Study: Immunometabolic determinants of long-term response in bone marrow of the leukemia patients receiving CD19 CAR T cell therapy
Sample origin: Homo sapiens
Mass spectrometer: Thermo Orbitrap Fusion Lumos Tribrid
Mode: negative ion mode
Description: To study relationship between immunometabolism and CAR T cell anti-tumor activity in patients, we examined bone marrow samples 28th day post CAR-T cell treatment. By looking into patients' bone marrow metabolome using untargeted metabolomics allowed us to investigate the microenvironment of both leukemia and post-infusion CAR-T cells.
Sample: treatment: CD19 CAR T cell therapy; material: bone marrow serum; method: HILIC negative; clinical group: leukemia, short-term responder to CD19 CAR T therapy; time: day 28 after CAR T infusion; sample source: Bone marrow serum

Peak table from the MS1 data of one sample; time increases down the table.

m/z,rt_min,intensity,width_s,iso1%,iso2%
96.922,6.30,2.3e5,21,-,-
311.169,6.30,1.6e5,14,-,-
152.884,6.30,1.3e5,17,-,-
371.105,6.30,1.1e5,13,-,-
134.904,6.30,8.7e4,11,-,-
136.888,6.30,8.5e4,13,-,-
234.976,6.30,8.2e4,10,-,-
550.246,6.30,7.5e4,3,-,-
329.153,6.30,7.3e4,8,-,-
270.798,6.30,7.0e4,7,-,-
194.906,6.31,8.9e5,6,-,-
117.929,6.31,5.8e5,28,-,-
298.043,6.31,2.8e5,3,-,-
114.934,6.31,2.7e5,25,-,-
217.003,6.31,2.5e5,13,-,-
236.953,6.31,2.5e5,6,-,-
134.891,6.31,2.4e5,13,-,-
263.628,6.31,2.0e5,3,27,-
168.836,6.31,1.6e5,8,-,-
118.927,6.31,1.5e5,14,-,-
169.834,6.31,1.5e5,21,-,-
242.176,6.31,1.2e5,13,-,-
179.038,6.31,1.1e5,12,-,-
268.801,6.31,9.8e4,7,-,-
98.972,6.31,7.4e4,5,-,-
238.913,6.31,7.2e4,9,-,-
168.914,6.31,6.9e4,9,-,-
210.842,6.31,6.8e4,7,-,-
464.302,6.32,2.8e5,5,28,-
193.816,6.32,1.9e5,18,-,-
100.023,6.32,1.4e5,7,-,-
150.887,6.32,1.2e5,18,-,-
196.811,6.32,8.3e4,17,-,-
197.816,6.32,7.7e4,17,-,-
137.874,6.32,7.6e4,2,-,-
378.242,6.33,3.5e5,4,21,-
306.058,6.33,3.0e5,4,-,-
342.988,6.33,2.9e5,4,16,-
246.992,6.33,2.2e5,4,-,-
279.039,6.33,2.1e5,3,-,-
360.999,6.33,1.2e5,3,-,-
110.025,6.33,1.0e5,5,-,-
281.036,6.33,9.0e4,2,-,-
303.018,6.33,7.3e4,3,-,-
133.051,6.34,2.9e5,4,-,-
301.021,6.34,2.4e5,4,-,-
183.041,6.34,1.4e5,4,-,-
487.132,6.34,8.5e4,2,-,-
213.004,6.34,7.5e4,6,-,-
241.974,6.35,1.7e5,6,-,-
115.021,6.35,1.4e5,6,-,-
215.886,6.35,8.4e4,7,-,-
251.005,6.35,7.0e4,3,-,-
99.926,6.36,8.0e5,11,-,-
186.046,6.36,7.8e5,4,10,22
155.952,6.36,4.0e5,5,-,-
100.934,6.36,2.6e5,5,-,-
293.034,6.36,2.3e5,2,-,-
71.014,6.36,2.0e5,5,-,-
188.950,6.36,1.7e5,5,-,-
213.889,6.36,1.5e5,7,-,-
100.926,6.36,9.9e4,10,-,-
270.976,6.36,9.2e4,5,-,-
88.129,6.36,9.0e4,5,-,-
191.038,6.36,8.0e4,4,-,-
307.035,6.36,7.0e4,4,-,-
87.009,6.37,8.0e5,18,4,19
201.038,6.37,4.7e5,5,10,-
201.802,6.37,4.6e5,19,-,-
527.214,6.37,1.3e5,3,38,-
129.994,6.37,1.3e5,7,-,-
226.969,6.37,1.1e5,4,-,-
227.016,6.37,9.7e4,2,-,-
248.916,6.37,8.7e4,4,-,-
173.963,6.37,8.4e4,6,-,-
326.894,6.37,8.1e4,4,-,-
225.958,6.37,7.5e4,5,-,-
131.991,6.37,7.4e4,7,-,-
178.297,6.37,7.3e4,5,-,-
82.030,6.37,6.7e4,5,-,-
232.976,6.38,1.2e5,6,-,-
225.020,6.38,9.4e4,2,-,-
135.027,6.38,7.1e4,5,-,-
144.067,6.39,2.1e5,7,-,-
345.156,6.39,2.0e5,9,19,-
443.156,6.39,1.2e5,3,-,-
194.994,6.39,8.4e4,6,-,-
154.062,6.39,7.8e4,3,-,-
235.045,6.39,7.0e4,5,-,-
194.046,6.40,7.0e5,4,8,-
171.028,6.40,1.8e5,13,-,-
376.226,6.40,1.5e5,4,-,-
146.983,6.40,9.5e4,11,-,-
100.004,6.40,7.9e4,3,-,-
256.059,6.42,1.0e6,7,8,32
415.198,6.43,3.5e5,3,26,-
130.051,6.43,2.0e5,3,-,-
201.906,6.43,7.6e4,12,-,-
258.075,6.44,6.1e5,4,10,30
230.997,6.44,3.9e5,4,-,-
221.843,6.44,1.4e5,8,-,-
221.852,6.44,1.1e5,21,-,-
258.819,6.44,1.1e5,9,-,-
222.098,6.44,1.1e5,4,-,-
87.020,6.44,9.7e4,5,-,-
171.889,6.44,9.1e4,14,-,-
259.816,6.45,4.8e5,8,-,-
261.892,6.45,4.0e5,9,-,-
263.889,6.45,2.8e5,9,-,-
219.845,6.45,2.4e5,8,-,-
299.866,6.45,9.9e4,7,-,-
119.947,6.46,2.9e5,29,-,-
236.953,6.46,2.7e5,9,-,-
98.972,6.46,1.5e5,5,-,-
118.927,6.46,1.4e5,5,-,-
213.880,6.46,1.1e5,5,-,-
174.887,6.46,1.1e5,10,-,-
172.062,6.46,7.9e4,5,-,-
171.947,6.46,4.8e5,11,-,-
121.944,6.46,1.1e5,14,-,-
115.004,6.47,2.4e5,15,-,-
318.029,6.47,2.0e5,3,-,-
168.914,6.47,6.9e4,10,-,-
254.080,6.48,1.5e5,4,-,-
320.019,6.48,1.2e5,5,-,-
281.099,6.48,9.4e4,3,-,-
155.010,6.49,3.1e5,3,-,-
111.020,6.49,2.6e5,4,-,-
88.040,6.51,7.0e5,3,-,-
133.051,6.51,2.8e5,4,-,-
146.966,6.51,2.6e5,8,-,-
245.984,6.51,1.3e5,12,-,-
250.982,6.51,1.1e5,7,-,-
101.934,6.51,1.1e5,5,-,-
261.007,6.51,9.7e4,3,-,-
319.016,6.51,7.3e4,6,-,-
284.775,6.51,6.9e4,11,-,-
300.084,6.51,6.8e4,5,-,-
100.934,6.52,9.0e5,5,-,-
263.950,6.52,6.8e5,24,12,34
191.020,6.52,6.2e5,9,6,-
208.935,6.52,5.3e5,7,-,-
257.984,6.52,4.5e5,6,14,-
115.921,6.52,2.7e5,5,-,-
210.932,6.52,2.3e5,7,-,-
195.906,6.52,2.1e5,10,-,-
223.034,6.52,1.9e5,5,-,-
169.098,6.52,1.6e5,3,-,-
132.923,6.52,1.3e5,5,-,-
147.030,6.52,1.3e5,6,-,-
222.030,6.52,1.3e5,6,-,-
352.136,6.52,1.2e5,4,-,-
142.944,6.52,1.1e5,6,-,-
267.124,6.52,9.1e4,4,-,-
174.934,6.52,9.0e4,12,-,-
394.055,6.52,9.0e4,5,-,-
432.954,6.52,8.1e4,8,33,-
239.060,6.52,7.6e4,8,-,-
201.997,6.52,7.5e4,4,-,-
393.052,6.52,7.3e4,5,-,-
209.934,6.52,7.3e4,5,-,-
246.993,6.52,7.3e4,3,-,-
272.883,6.52,7.2e4,7,-,-
148.991,6.52,7.1e4,17,-,-
192.911,6.52,7.1e4,8,-,-
312.983,6.52,7.0e4,4,-,-
353.140,6.52,6.9e4,4,-,-
247.997,6.52,6.9e4,5,-,-
148.049,6.53,8.1e5,5,8,-
147.045,6.53,5.9e5,5,-,-
129.019,6.53,4.1e5,6,6,-
540.135,6.53,4.0e5,7,28,-
247.078,6.53,3.9e5,5,10,-
261.041,6.53,3.7e5,4,11,37
246.075,6.53,2.5e5,5,-,-
194.046,6.53,1.9e5,4,-,-
99.009,6.53,1.4e5,5,-,-
193.035,6.53,1.3e5,7,-,-
285.086,6.53,1.1e5,5,-,-
244.083,6.53,1.0e5,7,-,-
277.015,6.53,9.8e4,4,-,-
116.051,6.53,8.7e4,4,-,-
319.000,6.53,8.6e4,3,-,-
269.088,6.53,8.0e4,6,-,-
200.043,6.53,6.7e4,9,-,-
130.087,6.53,1.2e6,2,-,-
288.966,6.53,2.8e5,4,-,-
134.891,6.53,1.0e5,11,-,-
156.945,6.53,8.9e4,12,-,-
174.017,6.53,7.6e4,3,-,-
277.089,6.53,6.6e4,5,-,-
159.939,6.54,1.9e5,13,-,-
290.969,6.54,1.4e5,8,-,-
444.123,6.54,8.7e4,4,-,-
114.020,6.54,7.6e4,11,-,-
146.966,6.55,3.1e5,3,-,-
242.052,6.55,1.8e5,6,-,-
243.018,6.56,2.0e5,3,-,-
288.018,6.56,1.4e5,4,-,-
165.019,6.56,1.2e5,13,-,-
102.056,6.56,1.1e5,4,-,-
309.171,6.56,8.1e4,28,-,-
298.070,6.57,3.1e5,11,14,33
286.000,6.57,2.6e5,11,16,-
161.046,6.57,1.5e5,33,-,-
325.089,6.57,1.5e5,7,-,-
137.036,6.57,1.2e5,3,-,-
257.819,6.57,1.1e5,4,-,-
201.957,6.57,1.1e5,6,-,-
255.822,6.57,9.9e4,4,-,-
129.056,6.58,3.3e5,58,-,-
264.084,6.58,2.5e5,2,-,-
98.025,6.58,2.3e5,7,-,-
283.079,6.58,1.9e5,10,-,-
244.036,6.58,1.7e5,3,-,-
237.065,6.58,1.6e5,2,-,-
245.139,6.58,1.1e5,3,-,-
258.075,6.58,1.1e5,2,-,-
128.035,6.58,1.0e5,6,-,-
103.003,6.58,8.0e4,7,-,-
255.087,6.59,1.2e6,3,12,-
117.019,6.59,8.7e5,4,4,-
73.029,6.59,8.2e5,11,-,-
171.066,6.59,7.7e5,3,9,-
217.048,6.59,5.5e5,3,-,-
165.067,6.59,4.8e5,2,-,-
245.043,6.59,4.1e5,2,-,-
187.098,6.59,3.6e5,3,14,-
207.077,6.59,3.4e5,5,13,-
144.045,6.59,2.2e5,5,-,-
211.098,6.59,2.2e5,3,-,-
127.076,6.59,1.9e5,3,-,-
149.046,6.59,1.8e5,3,-,-
219.045,6.59,1.7e5,2,-,-
197.082,6.59,1.6e5,3,-,-
147.066,6.59,1.5e5,3,-,-
181.014,6.59,1.5e5,2,-,-
247.040,6.59,1.5e5,2,-,-
243.124,6.59,1.3e5,3,-,-
146.061,6.59,1.3e5,5,-,-
285.979,6.59,9.1e4,4,-,-
95.976,6.59,8.7e4,2,-,-
277.069,6.59,8.5e4,3,-,-
313.046,6.59,7.5e4,3,-,-
145.051,6.59,7.2e4,12,-,-
178.037,6.59,6.7e4,3,-,-
131.035,6.60,8.1e5,3,-,-
190.051,6.60,4.1e5,5,11,-
181.072,6.60,1.8e5,3,-,-
87.045,6.60,8.7e4,3,-,-
289.081,6.60,8.1e4,5,-,-
230.013,6.60,7.6e4,2,-,-
271.963,6.61,5.1e5,3,-,-
173.082,6.61,3.7e5,2,-,-
272.969,6.61,1.8e5,3,-,-
202.929,6.61,1.6e5,3,-,-
178.064,6.61,1.0e5,5,-,-
265.036,6.61,8.9e4,5,-,-
105.016,6.62,6.1e5,2,-,-
202.108,6.62,3.2e5,4,9,-
165.148,6.62,1.8e5,6,-,-
174.077,6.63,1.5e5,3,-,-
143.035,6.63,7.2e4,11,-,-
217.030,6.64,9.5e5,8,6,-
179.056,6.64,2.6e5,4,-,-
216.036,6.64,2.0e5,6,-,-
128.072,6.64,1.6e5,6,-,-
159.066,6.64,1.4e5,3,-,-
218.049,6.65,3.6e5,5,10,-
242.052,6.65,1.0e5,12,-,-
177.010,6.65,8.6e4,8,-,-
116.018,6.66,8.6e4,4,-,-
261.029,6.66,8.1e4,3,-,-
217.048,6.67,3.3e5,4,-,-
257.819,6.67,1.1e5,5,-,-
219.045,6.67,9.8e4,4,-,-
146.983,6.67,9.1e4,17,-,-
251.104,6.68,2.4e5,4,13,-
145.014,6.69,4.1e5,3,6,-
255.822,6.69,1.1e5,5,-,-
176.093,6.69,9.8e4,5,-,-
213.880,6.70,1.0e5,11,-,-
72.993,6.70,1.0e5,32,-,-
155.010,6.72,9.1e4,4,-,-
111.020,6.72,8.8e4,4,-,-
199.059,6.73,5.4e5,12,5,-
321.147,6.73,9.0e4,8,-,-
208.935,6.74,7.8e5,7,-,-
357.109,6.74,6.6e5,3,18,-
156.053,6.74,4.3e5,12,4,-
210.931,6.74,3.5e5,7,-,-
189.041,6.74,2.6e5,4,-,-
171.947,6.74,2.2e5,12,-,-
415.068,6.74,1.4e5,3,-,-
172.830,6.74,9.4e4,7,-,-
209.934,6.74,7.8e4,7,-,-
313.120,6.74,7.2e4,3,-,-
194.989,6.74,6.7e4,14,-,-
186.077,6.75,7.8e5,3,7,-
188.093,6.75,5.2e5,3,7,-
232.925,6.75,2.6e5,7,-,-
155.002,6.75,2.6e5,25,-,-
286.912,6.75,2.2e5,7,-,-
244.036,6.75,1.3e5,3,-,-
328.152,6.75,1.1e5,7,-,-
201.124,6.75,1.1e5,3,-,-
288.909,6.75,9.7e4,7,-,-
268.080,6.75,8.7e4,3,-,-
119.017,6.75,5.5e5,21,-,-
88.040,6.75,1.7e5,3,-,-
179.038,6.76,2.4e5,23,9,-
218.103,6.76,1.5e5,3,-,-
341.966,6.76,1.3e5,8,15,-
168.836,6.77,1.1e5,7,-,-
218.093,6.77,1.0e5,13,-,-
188.046,6.77,9.3e4,6,-,-
118.969,6.77,8.6e4,14,-,-
212.090,6.78,7.6e5,5,10,-
298.141,6.78,2.0e5,6,-,-
170.833,6.78,1.7e5,7,-,-
94.981,6.78,1.5e5,26,-,-
288.076,6.78,1.3e5,5,14,-
182.032,6.78,1.1e5,13,-,-
290.969,6.78,1.1e5,7,-,-
294.093,6.78,1.0e5,5,-,-
194.906,6.79,9.5e5,7,-,-
117.929,6.79,4.6e5,11,8,-
146.966,6.79,4.5e5,7,-,-
114.934,6.79,2.1e5,11,-,-
195.906,6.79,1.5e5,7,-,-
116.972,6.80,2.5e5,14,-,-
272.883,6.80,2.0e5,6,-,-
96.976,6.80,1.9e5,11,-,-
235.954,6.80,1.1e5,7,-,-
196.902,6.80,9.4e4,7,-,-
192.959,6.80,7.3e4,10,-,-
217.003,6.81,4.9e5,11,-,-
470.088,6.81,3.5e5,6,20,-
116.010,6.81,1.4e5,12,-,-
294.055,6.81,1.1e5,5,-,-
223.020,6.81,7.8e4,11,-,-
254.961,6.81,7.2e4,9,-,-
236.953,6.82,2.4e5,7,-,-
98.972,6.82,1.9e5,10,-,-
250.982,6.82,1.1e5,7,-,-
172.958,6.83,5.8e5,7,-,-
196.994,6.83,2.5e5,5,-,-
154.947,6.83,1.5e5,8,-,-
202.939,6.83,1.2e5,3,-,-
108.902,6.83,9.5e4,2,-,-
256.961,6.83,7.5e4,4,-,-
143.991,6.83,6.8e4,9,-,-
87.020,6.83,5.4e5,5,-,-
132.946,6.83,2.5e5,3,-,-
228.064,6.83,1.5e5,4,-,-
155.046,6.83,8.1e4,5,-,-
221.031,6.84,5.2e5,2,-,-
181.072,6.84,2.3e5,2,-,-
283.080,6.84,1.8e5,3,-,-
328.901,6.84,1.0e5,10,-,-
159.965,6.84,1.0e5,3,-,-
426.878,6.84,9.3e4,3,-,-
134.944,6.87,7.8e4,16,-,-
187.001,6.88,5.8e5,6,6,8
338.929,6.88,1.5e5,5,-,-
171.007,6.88,1.1e5,5,-,-
744.854,6.88,7.9e4,3,-,-
178.297,6.88,7.2e4,5,-,-
156.721,6.88,6.7e4,4,-,-
142.975,6.89,8.2e5,5,4,8
646.877,6.89,4.5e5,4,17,50
454.919,6.89,1.8e5,4,-,-
356.941,6.89,1.5e5,5,-,-
394.252,6.89,1.0e5,5,-,-
436.907,6.89,9.1e4,5,-,-
434.948,6.90,1.9e5,10,-,-
160.993,6.90,8.1e4,4,-,-
552.896,6.90,7.6e4,5,-,-
336.971,6.91,2.6e5,12,-,-
210.963,6.92,3.0e5,8,-,-
238.994,6.92,1.4e5,16,-,-
184.098,6.93,5.3e5,2,8,-
235.121,6.93,1.0e5,3,-,-
221.031,6.94,5.9e5,3,-,-
283.080,6.94,1.6e5,5,20,-
159.965,6.94,1.0e5,7,-,-
142.051,6.95,1.7e5,3,-,-
87.020,6.96,7.1e5,2,-,-
160.061,6.96,2.6e5,4,8,-
246.021,6.98,6.8e5,4,7,9
87.020,6.98,6.7e5,5,-,-
328.107,6.98,1.8e5,4,-,-
248.995,6.98,1.2e5,4,-,-
441.975,6.98,7.2e4,4,-,-
230.047,6.99,4.0e5,4,7,-
221.976,6.99,1.1e5,4,-,-
150.040,6.99,9.7e4,5,-,-
233.021,6.99,9.6e4,4,-,-
201.013,6.99,8.4e4,6,-,-
335.051,6.99,7.7e4,3,-,-
